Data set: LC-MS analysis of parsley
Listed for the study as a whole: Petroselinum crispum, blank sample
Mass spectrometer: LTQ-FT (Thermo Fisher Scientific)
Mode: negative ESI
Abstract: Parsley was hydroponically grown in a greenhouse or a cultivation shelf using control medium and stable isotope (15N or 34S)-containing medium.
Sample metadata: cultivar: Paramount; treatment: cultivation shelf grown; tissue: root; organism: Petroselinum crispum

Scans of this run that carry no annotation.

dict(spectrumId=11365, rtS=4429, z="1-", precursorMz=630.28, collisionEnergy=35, peakList=[
    (179.13,3),
    (210.11,6),
    (254.09,22),
    (272.15,100),
    (339.20,3),
    (357.33,43),
    (379.20,2),
    (426.16,3),
    (475.48,3),
    (501.31,5),
    (513.65,2),
    (562.51,3),
    (573.09,2),
    (581.30,4),
    (584.35,3),
    (587.10,3),
    (600.43,7),
    (611.44,2),
    (612.34,2)
])

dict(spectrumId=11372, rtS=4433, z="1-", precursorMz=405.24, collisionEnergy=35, peakList=[
    (192.10,9),
    (217.22,3),
    (258.21,4),
    (260.20,18),
    (270.28,10),
    (275.23,4),
    (286.24,28),
    (287.33,4),
    (290.28,4),
    (292.34,4),
    (302.28,9),
    (312.24,4),
    (318.31,31),
    (319.28,6),
    (329.39,100),
    (341.38,8),
    (344.29,6),
    (345.35,5),
    (359.31,32),
    (361.30,73),
    (373.30,8),
    (387.33,5)
])

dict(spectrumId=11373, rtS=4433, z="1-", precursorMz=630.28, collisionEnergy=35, peakList=[
    (254.10,17),
    (272.12,100),
    (357.27,29),
    (379.05,5),
    (612.82,5)
])

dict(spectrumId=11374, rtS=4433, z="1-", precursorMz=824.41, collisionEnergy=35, peakList=[
    (706.01,2),
    (746.54,5),
    (747.50,4),
    (780.46,100),
    (781.54,66),
    (806.42,3)
])

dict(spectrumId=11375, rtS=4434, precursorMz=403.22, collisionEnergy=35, peakList=[
    (339.34,15),
    (357.25,100),
    (359.41,15),
    (371.43,3),
    (385.30,7)
])

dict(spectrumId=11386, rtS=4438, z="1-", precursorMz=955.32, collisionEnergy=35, peakList=[
    (682.64,2),
    (683.29,3),
    (803.31,100),
    (811.32,2),
    (816.61,4),
    (817.33,8),
    (910.12,6),
    (937.54,4)
])

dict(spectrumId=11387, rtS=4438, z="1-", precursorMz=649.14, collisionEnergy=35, peakList=[
    (298.32,3),
    (375.57,3),
    (485.70,5),
    (507.19,4),
    (547.39,5),
    (553.45,4),
    (561.28,3),
    (577.56,11),
    (586.93,3),
    (596.19,2),
    (602.30,4),
    (603.06,2),
    (603.67,3),
    (605.34,100),
    (613.39,3),
    (614.39,4),
    (621.90,4),
    (631.37,20),
    (633.89,5)
])

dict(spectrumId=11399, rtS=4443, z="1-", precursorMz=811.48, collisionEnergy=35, peakList=[
    (241.13,96),
    (353.31,76),
    (357.51,29),
    (431.14,39),
    (450.42,37),
    (461.18,33),
    (480.67,45),
    (481.55,41),
    (491.65,30),
    (497.21,51),
    (621.87,100),
    (629.26,34),
    (630.50,33),
    (659.60,31),
    (723.53,78),
    (731.34,35),
    (749.42,54),
    (765.11,75),
    (767.39,30),
    (775.59,69),
    (789.75,35),
    (793.54,98)
])

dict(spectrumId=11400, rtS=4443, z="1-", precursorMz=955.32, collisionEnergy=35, peakList=[
    (803.27,100),
    (803.88,2),
    (817.41,3),
    (936.65,2),
    (937.39,4)
])

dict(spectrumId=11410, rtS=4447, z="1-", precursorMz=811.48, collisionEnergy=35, peakList=[
    (329.26,30),
    (330.23,18),
    (349.35,22),
    (384.05,24),
    (480.07,16),
    (481.39,100),
    (489.30,33),
    (493.47,21),
    (497.33,32),
    (587.32,33),
    (619.48,19),
    (646.45,16),
    (673.32,55),
    (678.82,18),
    (720.51,19),
    (741.58,14),
    (743.08,40),
    (748.39,50),
    (765.07,30),
    (775.48,35),
    (793.40,76),
    (797.13,24)
])

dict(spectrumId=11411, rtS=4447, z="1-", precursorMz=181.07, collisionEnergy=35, peakList=[
    (58.93,5),
    (70.94,7),
    (84.88,6),
    (88.97,33),
    (100.92,39),
    (112.96,10),
    (115.05,4),
    (118.92,44),
    (130.98,19),
    (142.92,12),
    (148.92,13),
    (161.01,8),
    (162.98,100)
])

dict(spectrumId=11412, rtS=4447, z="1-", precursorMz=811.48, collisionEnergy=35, peakList=[
    (330.49,24),
    (364.14,41),
    (367.41,25),
    (406.26,30),
    (446.27,34),
    (454.21,75),
    (456.39,19),
    (482.11,100),
    (514.27,23),
    (554.39,20),
    (571.23,34),
    (574.30,30),
    (631.80,34),
    (730.83,41),
    (748.64,64),
    (766.37,56),
    (768.60,30),
    (769.60,31),
    (776.58,88),
    (789.03,41),
    (792.90,32),
    (798.08,28)
])

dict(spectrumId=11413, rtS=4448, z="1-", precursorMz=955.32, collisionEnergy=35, peakList=[
    (803.36,100),
    (817.32,3),
    (936.43,4),
    (937.45,4)
])

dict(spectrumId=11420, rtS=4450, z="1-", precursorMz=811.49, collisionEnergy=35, peakList=[
    (298.35,29),
    (329.50,41),
    (405.30,39),
    (406.74,70),
    (451.31,31),
    (497.61,80),
    (651.05,17),
    (653.20,25),
    (658.09,51),
    (673.38,19),
    (677.61,26),
    (691.37,68),
    (711.84,74),
    (742.28,78),
    (748.40,27),
    (751.62,88),
    (756.09,39),
    (763.48,23),
    (764.95,56),
    (767.33,100),
    (775.41,18),
    (783.37,42)
])

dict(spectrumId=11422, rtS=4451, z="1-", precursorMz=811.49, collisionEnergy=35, peakList=[
    (286.24,16),
    (342.05,13),
    (468.32,14),
    (482.44,95),
    (499.48,21),
    (504.23,48),
    (538.40,11),
    (555.08,28),
    (560.31,8),
    (570.20,16),
    (621.28,21),
    (622.74,19),
    (632.63,20),
    (674.44,23),
    (738.18,60),
    (749.77,56),
    (752.41,100),
    (766.88,41),
    (767.64,34),
    (776.72,82),
    (793.46,8),
    (794.16,29)
])

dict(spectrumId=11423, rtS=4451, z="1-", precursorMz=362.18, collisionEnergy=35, peakList=[
    (143.99,26),
    (163.86,14),
    (171.90,19),
    (260.25,11),
    (266.25,13),
    (272.17,11),
    (273.37,16),
    (284.31,16),
    (285.47,26),
    (286.32,24),
    (288.27,12),
    (292.31,11),
    (298.22,13),
    (302.22,18),
    (316.36,78),
    (318.14,64),
    (319.21,36),
    (328.10,100),
    (329.29,59),
    (330.27,27),
    (343.33,42),
    (344.45,37)
])

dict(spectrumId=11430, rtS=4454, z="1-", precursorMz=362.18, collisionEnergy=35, peakList=[
    (143.97,33),
    (172.06,12),
    (196.00,25),
    (258.40,11),
    (266.32,34),
    (272.20,22),
    (273.27,19),
    (274.18,16),
    (284.18,34),
    (285.28,21),
    (286.29,17),
    (287.40,12),
    (298.23,12),
    (302.18,27),
    (316.25,61),
    (318.06,52),
    (319.28,34),
    (328.33,100),
    (329.30,59),
    (330.30,22),
    (343.28,46),
    (344.32,34)
])

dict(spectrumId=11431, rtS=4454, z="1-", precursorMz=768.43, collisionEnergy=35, peakList=[
    (254.25,12),
    (428.95,53),
    (492.19,20),
    (504.53,19),
    (516.05,9),
    (539.36,24),
    (541.37,19),
    (550.46,7),
    (606.21,90),
    (615.21,21),
    (632.04,26),
    (639.05,18),
    (664.75,14),
    (701.49,35),
    (722.35,9),
    (725.47,100),
    (735.41,14),
    (744.63,94),
    (749.62,30),
    (750.42,57)
])

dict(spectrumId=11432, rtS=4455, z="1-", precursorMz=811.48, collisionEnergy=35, peakList=[
    (332.16,21),
    (439.11,53),
    (469.08,18),
    (481.31,23),
    (487.13,27),
    (535.25,31),
    (553.21,16),
    (554.65,30),
    (641.41,36),
    (649.52,39),
    (658.08,22),
    (679.28,100),
    (721.49,23),
    (752.53,26),
    (768.36,43),
    (769.50,25),
    (776.22,53),
    (780.22,89),
    (782.31,29),
    (788.76,62),
    (794.42,81),
    (797.37,31)
])

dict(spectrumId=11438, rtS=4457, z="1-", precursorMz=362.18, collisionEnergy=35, peakList=[
    (143.99,20),
    (172.04,17),
    (189.10,7),
    (196.17,10),
    (266.19,9),
    (272.34,13),
    (273.28,11),
    (274.26,13),
    (275.25,7),
    (284.30,21),
    (285.27,12),
    (300.34,7),
    (302.31,20),
    (310.28,7),
    (316.27,55),
    (318.31,33),
    (319.29,23),
    (328.20,100),
    (329.34,14),
    (330.26,8),
    (343.22,16),
    (344.32,12)
])

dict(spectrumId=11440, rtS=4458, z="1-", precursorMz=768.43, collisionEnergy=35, peakList=[
    (301.08,43),
    (341.23,15),
    (382.56,43),
    (395.29,23),
    (413.32,22),
    (426.39,39),
    (476.33,64),
    (485.43,43),
    (602.15,78),
    (603.90,17),
    (606.22,41),
    (612.37,34),
    (616.29,18),
    (647.41,87),
    (673.37,44),
    (697.03,28),
    (705.36,19),
    (732.50,14),
    (741.32,95),
    (750.54,100),
    (759.04,26),
    (768.82,79)
])

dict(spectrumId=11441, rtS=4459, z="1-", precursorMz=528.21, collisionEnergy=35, peakList=[
    (175.12,63),
    (259.33,31),
    (267.01,31),
    (271.06,18),
    (293.35,21),
    (310.19,28),
    (315.61,21),
    (326.30,27),
    (329.22,32),
    (345.43,37),
    (372.99,74),
    (413.10,21),
    (425.69,20),
    (441.34,100),
    (454.45,30),
    (464.65,21),
    (470.33,22),
    (481.30,18),
    (492.52,32),
    (496.50,41),
    (500.67,22),
    (510.30,28)
])

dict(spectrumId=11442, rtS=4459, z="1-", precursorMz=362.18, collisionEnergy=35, peakList=[
    (143.93,9),
    (144.94,8),
    (180.17,9),
    (233.21,10),
    (234.18,11),
    (259.23,11),
    (260.27,10),
    (274.18,16),
    (275.18,22),
    (285.52,19),
    (286.33,15),
    (290.39,9),
    (303.35,32),
    (317.35,100),
    (319.20,61),
    (320.37,50),
    (323.10,14),
    (328.77,46),
    (329.41,76),
    (331.34,10),
    (344.74,33),
    (345.39,80)
])

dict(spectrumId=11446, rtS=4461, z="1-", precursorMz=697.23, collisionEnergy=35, peakList=[
    (254.07,7),
    (272.28,8),
    (297.29,4),
    (306.02,14),
    (309.25,4),
    (311.20,7),
    (339.11,6),
    (340.49,10),
    (341.29,10),
    (357.18,5),
    (395.13,15),
    (445.39,6),
    (457.16,12),
    (501.25,100),
    (503.21,11),
    (519.18,13),
    (521.19,68),
    (551.36,9),
    (650.25,4),
    (651.45,4),
    (653.42,15),
    (679.33,14)
])

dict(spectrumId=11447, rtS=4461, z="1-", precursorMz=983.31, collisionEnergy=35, peakList=[
    (306.34,37),
    (479.41,18),
    (495.37,46),
    (633.82,31),
    (709.46,67),
    (732.70,29),
    (801.48,40),
    (803.26,39),
    (844.76,54),
    (845.47,36),
    (853.34,28),
    (863.38,38),
    (884.22,57),
    (898.32,42),
    (900.29,100),
    (920.65,50),
    (939.26,56),
    (947.74,60),
    (955.20,38),
    (964.56,24),
    (966.78,18),
    (968.20,32)
])

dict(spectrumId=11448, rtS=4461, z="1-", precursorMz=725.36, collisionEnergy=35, peakList=[
    (233.19,53),
    (289.90,23),
    (299.15,26),
    (329.53,41),
    (362.24,44),
    (367.43,73),
    (376.94,35),
    (393.61,60),
    (411.21,32),
    (465.21,63),
    (503.06,30),
    (519.05,38),
    (557.24,36),
    (562.19,36),
    (604.28,65),
    (607.24,86),
    (679.16,52),
    (679.82,25),
    (681.45,100),
    (693.18,40),
    (707.02,40),
    (715.68,56)
])

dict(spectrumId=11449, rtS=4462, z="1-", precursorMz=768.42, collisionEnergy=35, peakList=[
    (404.45,20),
    (405.73,23),
    (413.07,31),
    (498.33,13),
    (534.31,16),
    (540.27,13),
    (576.54,17),
    (581.45,14),
    (587.23,17),
    (592.05,20),
    (614.38,55),
    (615.21,67),
    (633.58,14),
    (638.59,26),
    (639.60,47),
    (647.73,29),
    (672.29,35),
    (724.10,33),
    (725.07,67),
    (730.42,66),
    (749.70,44),
    (750.50,100)
])

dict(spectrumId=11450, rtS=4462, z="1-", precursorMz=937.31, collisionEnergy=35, peakList=[
    (461.28,4),
    (487.29,3),
    (489.28,2),
    (505.21,2),
    (515.30,3),
    (581.25,3),
    (609.30,7),
    (611.40,3),
    (625.22,59),
    (653.25,4),
    (679.39,11),
    (745.34,4),
    (773.25,32),
    (798.67,2),
    (799.41,55),
    (817.19,100)
])

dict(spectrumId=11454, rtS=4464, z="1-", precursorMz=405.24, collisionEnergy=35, peakList=[
    (192.22,7),
    (217.21,5),
    (258.24,3),
    (260.21,16),
    (263.37,3),
    (270.32,9),
    (275.24,4),
    (286.20,30),
    (287.23,6),
    (290.33,4),
    (301.49,3),
    (302.35,13),
    (318.26,35),
    (319.32,5),
    (329.29,100),
    (330.37,6),
    (341.24,5),
    (344.30,9),
    (345.49,4),
    (359.30,12),
    (361.31,77),
    (373.34,7)
])

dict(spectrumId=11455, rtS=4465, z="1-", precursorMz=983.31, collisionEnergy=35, peakList=[
    (306.21,42),
    (310.12,32),
    (355.31,36),
    (385.29,36),
    (433.76,24),
    (446.98,37),
    (479.28,25),
    (609.24,29),
    (622.11,23),
    (675.07,30),
    (677.65,25),
    (691.43,26),
    (709.24,31),
    (806.60,56),
    (813.44,32),
    (844.50,52),
    (845.27,81),
    (846.83,36),
    (895.32,32),
    (938.37,100),
    (939.18,99),
    (951.12,25)
])

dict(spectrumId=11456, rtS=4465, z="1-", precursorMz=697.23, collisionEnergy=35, peakList=[
    (272.12,4),
    (297.31,7),
    (306.17,12),
    (311.19,8),
    (323.13,5),
    (339.36,5),
    (340.08,4),
    (341.18,11),
    (351.17,3),
    (395.21,20),
    (417.06,2),
    (457.32,7),
    (489.33,6),
    (501.23,100),
    (519.30,8),
    (521.36,45),
    (533.36,4),
    (551.20,10),
    (651.48,3),
    (653.45,13),
    (678.07,4),
    (679.32,10)
])

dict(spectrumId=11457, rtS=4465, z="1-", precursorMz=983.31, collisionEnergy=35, peakList=[
    (387.63,24),
    (497.00,47),
    (581.75,71),
    (607.98,51),
    (634.40,36),
    (656.45,31),
    (660.51,28),
    (668.44,41),
    (692.13,100),
    (732.48,31),
    (779.06,51),
    (807.29,73),
    (818.35,29),
    (819.62,62),
    (845.24,50),
    (845.99,43),
    (888.07,89),
    (906.47,41),
    (907.39,72),
    (932.31,24),
    (940.41,43),
    (953.14,44)
])

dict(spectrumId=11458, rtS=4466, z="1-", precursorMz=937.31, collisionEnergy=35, peakList=[
    (461.28,3),
    (487.19,3),
    (515.29,3),
    (609.27,5),
    (611.36,2),
    (625.24,64),
    (635.32,3),
    (639.34,2),
    (653.21,7),
    (679.23,14),
    (745.26,3),
    (771.22,3),
    (773.26,35),
    (799.27,29),
    (817.19,100)
])

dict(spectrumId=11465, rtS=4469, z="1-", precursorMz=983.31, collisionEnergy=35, peakList=[
    (367.30,20),
    (497.58,18),
    (652.26,16),
    (667.39,38),
    (673.08,14),
    (674.54,15),
    (683.45,16),
    (684.17,18),
    (710.68,15),
    (752.42,14),
    (762.23,31),
    (773.63,32),
    (805.32,19),
    (815.49,33),
    (819.20,30),
    (830.39,14),
    (844.79,54),
    (845.86,19),
    (864.65,27),
    (952.84,13),
    (953.99,100),
    (965.04,25)
])

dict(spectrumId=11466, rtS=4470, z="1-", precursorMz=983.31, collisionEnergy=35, peakList=[
    (355.41,23),
    (496.03,21),
    (659.33,75),
    (662.38,58),
    (673.21,45),
    (678.45,54),
    (705.57,25),
    (706.28,19),
    (709.23,16),
    (710.44,26),
    (711.20,29),
    (805.22,34),
    (818.57,25),
    (837.14,38),
    (845.24,54),
    (917.76,34),
    (924.32,64),
    (939.85,54),
    (940.53,100),
    (952.19,80),
    (965.30,37),
    (966.43,43)
])

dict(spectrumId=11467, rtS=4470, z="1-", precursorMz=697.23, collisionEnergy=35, peakList=[
    (295.43,3),
    (297.23,7),
    (306.11,6),
    (311.20,5),
    (323.26,3),
    (339.05,6),
    (340.10,3),
    (341.17,13),
    (351.30,6),
    (353.11,4),
    (395.20,26),
    (409.12,3),
    (457.30,16),
    (489.31,9),
    (501.25,100),
    (503.25,8),
    (515.42,4),
    (519.23,12),
    (521.26,62),
    (551.34,13),
    (653.26,13),
    (679.32,4)
])

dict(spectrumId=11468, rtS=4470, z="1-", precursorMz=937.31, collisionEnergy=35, peakList=[
    (461.26,3),
    (487.22,4),
    (515.24,3),
    (609.35,4),
    (625.33,59),
    (635.27,2),
    (639.30,2),
    (653.25,7),
    (679.21,10),
    (745.22,3),
    (773.25,34),
    (799.26,16),
    (817.18,100)
])

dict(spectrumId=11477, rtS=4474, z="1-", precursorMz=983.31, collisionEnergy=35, peakList=[
    (392.44,59),
    (413.45,67),
    (435.28,41),
    (505.56,62),
    (654.30,61),
    (663.30,37),
    (675.53,65),
    (676.53,40),
    (677.44,44),
    (758.16,44),
    (769.71,40),
    (810.25,70),
    (823.32,63),
    (827.33,43),
    (848.62,48),
    (859.28,59),
    (886.29,38),
    (912.69,62),
    (924.62,100),
    (952.39,93),
    (966.42,54),
    (967.25,38)
])

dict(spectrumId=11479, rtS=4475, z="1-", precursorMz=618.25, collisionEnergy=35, peakList=[
    (362.26,3),
    (540.38,15),
    (556.28,4),
    (574.26,100),
    (600.27,46)
])

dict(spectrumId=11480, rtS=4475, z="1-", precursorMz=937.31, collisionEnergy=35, peakList=[
    (461.37,4),
    (487.30,3),
    (515.26,3),
    (581.38,2),
    (609.33,3),
    (610.19,2),
    (611.28,3),
    (625.29,63),
    (626.31,22),
    (639.34,3),
    (653.17,6),
    (654.26,2),
    (679.24,13),
    (680.31,6),
    (745.29,4),
    (773.29,31),
    (774.26,16),
    (799.27,15),
    (800.38,7),
    (817.26,100),
    (818.24,52)
])

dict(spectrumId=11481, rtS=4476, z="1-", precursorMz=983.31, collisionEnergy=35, peakList=[
    (306.05,56),
    (392.36,43),
    (475.11,47),
    (486.65,37),
    (508.13,26),
    (580.13,35),
    (631.88,38),
    (642.16,100),
    (789.78,77),
    (808.23,34),
    (814.91,31),
    (833.38,54),
    (847.33,34),
    (852.47,37),
    (859.33,29),
    (913.30,23),
    (916.03,24),
    (922.57,79),
    (938.96,25),
    (949.64,63),
    (966.16,92),
    (967.20,79)
])

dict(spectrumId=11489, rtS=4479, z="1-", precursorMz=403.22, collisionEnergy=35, peakList=[
    (273.23,2),
    (339.34,21),
    (357.22,100),
    (359.23,18),
    (384.44,3),
    (385.14,11)
])

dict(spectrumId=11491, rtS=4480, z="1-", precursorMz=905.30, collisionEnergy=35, peakList=[
    (353.11,3),
    (515.17,3),
    (531.27,2),
    (875.37,53),
    (887.25,100)
])

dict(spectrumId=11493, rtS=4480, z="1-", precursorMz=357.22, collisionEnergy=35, peakList=[
    (134.03,3),
    (160.04,7),
    (186.12,6),
    (187.13,6),
    (188.10,82),
    (205.04,14),
    (223.07,2),
    (231.01,5),
    (258.16,2),
    (274.24,2),
    (285.51,4),
    (286.33,5),
    (296.32,11),
    (298.29,12),
    (312.22,12),
    (314.16,30),
    (322.28,3),
    (323.29,2),
    (329.31,2),
    (339.26,78),
    (340.24,100),
    (341.37,4)
])

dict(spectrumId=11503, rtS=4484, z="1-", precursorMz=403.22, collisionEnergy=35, peakList=[
    (339.34,20),
    (341.33,3),
    (357.33,100),
    (359.15,10),
    (384.93,5),
    (385.81,3),
    (388.37,4)
])

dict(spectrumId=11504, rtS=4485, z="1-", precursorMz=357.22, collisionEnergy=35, peakList=[
    (131.97,4),
    (134.11,3),
    (160.11,6),
    (186.06,8),
    (187.15,5),
    (188.03,96),
    (203.15,2),
    (205.04,13),
    (222.95,3),
    (231.15,6),
    (232.08,4),
    (286.17,8),
    (296.30,9),
    (298.30,14),
    (312.24,16),
    (313.28,3),
    (314.30,27),
    (315.30,3),
    (322.34,3),
    (339.26,79),
    (340.24,100),
    (341.24,5)
])

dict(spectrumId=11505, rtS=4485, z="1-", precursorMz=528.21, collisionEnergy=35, peakList=[
    (175.04,100),
    (235.12,7),
    (278.85,9),
    (283.18,7),
    (297.39,9),
    (301.20,13),
    (306.55,11),
    (321.33,7),
    (365.28,10),
    (373.23,12),
    (407.38,6),
    (408.27,6),
    (460.27,11),
    (466.46,12),
    (470.33,7),
    (481.95,26),
    (484.37,31),
    (486.39,15),
    (489.18,9),
    (490.29,12),
    (492.14,39),
    (496.45,19)
])

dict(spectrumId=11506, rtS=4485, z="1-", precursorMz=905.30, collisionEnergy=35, peakList=[
    (353.20,4),
    (409.19,2),
    (515.37,4),
    (711.46,2),
    (875.29,49),
    (887.30,100)
])

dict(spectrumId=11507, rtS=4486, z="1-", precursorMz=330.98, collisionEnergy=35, peakList=[
    (118.98,4),
    (178.27,5),
    (180.97,13),
    (204.09,4),
    (221.09,4),
    (230.18,5),
    (234.97,5),
    (257.32,5),
    (270.61,2),
    (285.28,7),
    (286.26,4),
    (287.18,4),
    (293.22,3),
    (296.55,2),
    (312.22,14),
    (313.34,100),
    (314.25,8),
    (315.38,3),
    (331.05,8)
])

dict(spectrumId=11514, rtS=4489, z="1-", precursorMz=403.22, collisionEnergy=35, peakList=[
    (339.42,14),
    (357.29,100),
    (359.32,7),
    (385.15,6)
])

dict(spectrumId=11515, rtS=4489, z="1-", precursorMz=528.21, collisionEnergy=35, peakList=[
    (175.02,100),
    (226.07,13),
    (241.41,6),
    (278.94,5),
    (289.20,8),
    (301.34,5),
    (337.24,5),
    (351.11,5),
    (360.41,7),
    (368.04,5),
    (372.76,7),
    (389.54,5),
    (428.65,7),
    (432.65,7),
    (433.25,8),
    (482.12,23),
    (484.34,5),
    (493.01,16),
    (496.13,7),
    (510.10,14),
    (510.90,8),
    (512.16,5)
])

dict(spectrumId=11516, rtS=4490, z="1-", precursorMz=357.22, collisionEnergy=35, peakList=[
    (132.07,2),
    (160.16,6),
    (186.04,6),
    (187.54,10),
    (188.15,92),
    (205.13,12),
    (223.15,3),
    (231.16,7),
    (232.10,3),
    (247.07,2),
    (284.18,2),
    (286.29,7),
    (296.25,12),
    (298.31,10),
    (312.24,15),
    (314.33,33),
    (322.26,4),
    (339.26,78),
    (340.27,100),
    (341.31,5)
])

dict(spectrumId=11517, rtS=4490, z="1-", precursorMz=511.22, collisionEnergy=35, peakList=[
    (236.90,37),
    (277.38,34),
    (337.84,46),
    (359.32,22),
    (379.34,48),
    (381.66,87),
    (386.05,23),
    (391.49,29),
    (393.52,49),
    (409.27,21),
    (417.59,49),
    (430.13,43),
    (431.73,26),
    (442.52,27),
    (452.23,21),
    (453.56,21),
    (465.46,85),
    (466.62,21),
    (467.42,100),
    (468.52,27),
    (491.53,25),
    (492.66,80)
])

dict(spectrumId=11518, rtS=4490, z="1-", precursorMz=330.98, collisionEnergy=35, peakList=[
    (125.10,3),
    (175.93,3),
    (177.02,2),
    (178.04,8),
    (181.01,17),
    (186.21,4),
    (231.11,3),
    (235.00,6),
    (241.04,4),
    (251.12,3),
    (268.17,8),
    (269.09,4),
    (284.26,5),
    (285.18,16),
    (286.55,12),
    (287.23,9),
    (294.87,6),
    (312.30,4),
    (313.24,100),
    (315.25,2),
    (331.09,3)
])

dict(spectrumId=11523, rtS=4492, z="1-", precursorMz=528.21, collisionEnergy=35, peakList=[
    (174.97,100),
    (205.16,3),
    (219.20,4),
    (234.91,8),
    (247.19,2),
    (271.18,4),
    (275.17,3),
    (278.91,3),
    (289.20,13),
    (294.14,3),
    (297.19,4),
    (312.41,4),
    (327.49,3),
    (372.84,4),
    (426.33,3),
    (484.82,3),
    (492.12,4),
    (496.31,12),
    (510.35,6),
    (513.29,3),
    (519.41,5)
])

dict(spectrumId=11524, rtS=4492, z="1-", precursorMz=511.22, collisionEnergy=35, peakList=[
    (169.14,25),
    (193.23,30),
    (199.12,25),
    (228.90,22),
    (276.41,32),
    (308.14,28),
    (327.39,25),
    (365.37,49),
    (391.16,89),
    (435.19,63),
    (437.59,35),
    (448.42,27),
    (450.89,41),
    (453.16,67),
    (467.20,100),
    (475.06,23),
    (476.45,35),
    (478.45,55),
    (481.28,42),
    (492.35,80),
    (493.41,63),
    (496.03,24)
])

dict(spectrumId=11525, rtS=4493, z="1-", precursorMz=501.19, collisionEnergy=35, peakList=[
    (175.04,100),
    (235.07,2),
    (271.21,2),
    (289.29,22),
    (299.27,6),
    (317.26,3),
    (329.28,12),
    (372.97,5),
    (389.30,2),
    (433.03,4)
])

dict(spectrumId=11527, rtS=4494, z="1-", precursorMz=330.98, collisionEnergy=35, peakList=[
    (118.96,3),
    (134.91,3),
    (177.10,5),
    (180.88,17),
    (191.11,2),
    (192.97,3),
    (276.70,3),
    (284.04,2),
    (285.23,13),
    (286.17,3),
    (287.17,4),
    (288.42,6),
    (312.20,15),
    (313.31,100),
    (314.25,9),
    (331.19,26)
])

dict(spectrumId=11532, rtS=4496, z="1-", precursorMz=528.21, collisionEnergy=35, peakList=[
    (174.94,100),
    (187.15,6),
    (191.17,6),
    (205.22,3),
    (235.88,3),
    (289.23,18),
    (313.05,7),
    (329.24,9),
    (343.25,4),
    (365.39,3),
    (366.64,8),
    (371.19,9),
    (404.03,5),
    (431.93,6),
    (433.14,11),
    (456.15,8),
    (470.49,6),
    (477.33,5),
    (482.27,11),
    (484.45,6),
    (496.52,23),
    (510.02,13)
])

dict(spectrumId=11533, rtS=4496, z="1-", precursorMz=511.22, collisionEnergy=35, peakList=[
    (231.19,22),
    (247.10,15),
    (271.96,14),
    (280.66,36),
    (317.41,36),
    (329.12,17),
    (331.02,18),
    (333.92,31),
    (359.35,100),
    (365.37,51),
    (374.28,19),
    (387.47,16),
    (417.53,20),
    (432.61,18),
    (435.26,21),
    (448.37,47),
    (465.22,83),
    (467.51,93),
    (475.06,29),
    (479.32,50),
    (492.64,16),
    (493.46,37)
])
